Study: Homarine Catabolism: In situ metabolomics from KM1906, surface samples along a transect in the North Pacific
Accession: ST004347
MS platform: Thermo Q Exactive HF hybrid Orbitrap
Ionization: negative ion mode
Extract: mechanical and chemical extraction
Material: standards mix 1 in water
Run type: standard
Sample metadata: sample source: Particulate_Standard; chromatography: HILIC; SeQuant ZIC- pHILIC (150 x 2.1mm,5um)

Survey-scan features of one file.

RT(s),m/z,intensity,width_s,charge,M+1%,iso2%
546,158.016,6.2e4,8,-,-,-
547,227.057,9.0e4,58,-,-,-
547,135.960,5.9e4,5,-,-,-
547,143.071,4.7e4,12,-,-,-
548,175.009,8.0e4,11,-,-,-
549,334.992,3.1e5,22,-,-,-
549,239.004,2.7e5,30,-,-,-
549,258.921,7.6e4,7,-,-,-
549,123.997,4.5e4,8,-,-,-
550,65.013,1.9e5,5,-,-,-
551,157.011,1.2e5,14,-,-,-
551,212.937,9.7e4,67,-,-,-
551,195.051,5.9e4,11,-,-,-
552,95.024,1.1e5,19,-,-,-
552,150.066,9.8e4,16,-,-,-
552,194.939,8.9e4,83,-,-,-
552,268.071,5.4e4,7,-,-,-
553,212.133,1.2e5,35,-,-,-
553,134.972,9.9e4,11,-,-,-
553,333.995,8.8e4,13,-,-,-
553,211.062,8.5e4,15,-,-,-
553,170.027,6.8e4,6,-,-,-
553,137.986,6.4e4,6,-,-,-
554,141.000,2.8e5,233,-,-,-
554,72.992,7.7e4,10,-,-,-
555,92.049,2.6e5,122,-,-,-
555,145.051,2.3e5,9,-,-,-
555,92.024,1.7e5,9,-,-,-
555,123.055,1.3e5,28,-,-,-
555,82.029,1.2e5,20,-,-,-
555,134.035,1.1e5,24,-,-,-
555,71.013,8.8e4,23,-,-,-
555,81.045,8.0e4,23,-,-,-
555,99.925,7.7e4,5,-,-,-
555,107.024,7.0e4,9,-,-,-
556,227.072,1.2e5,34,-,-,-
556,112.998,8.1e4,40,-,-,-
556,172.007,4.5e4,10,-,-,-
557,61.115,1.3e5,15,-,-,-
557,154.086,8.5e4,15,-,-,-
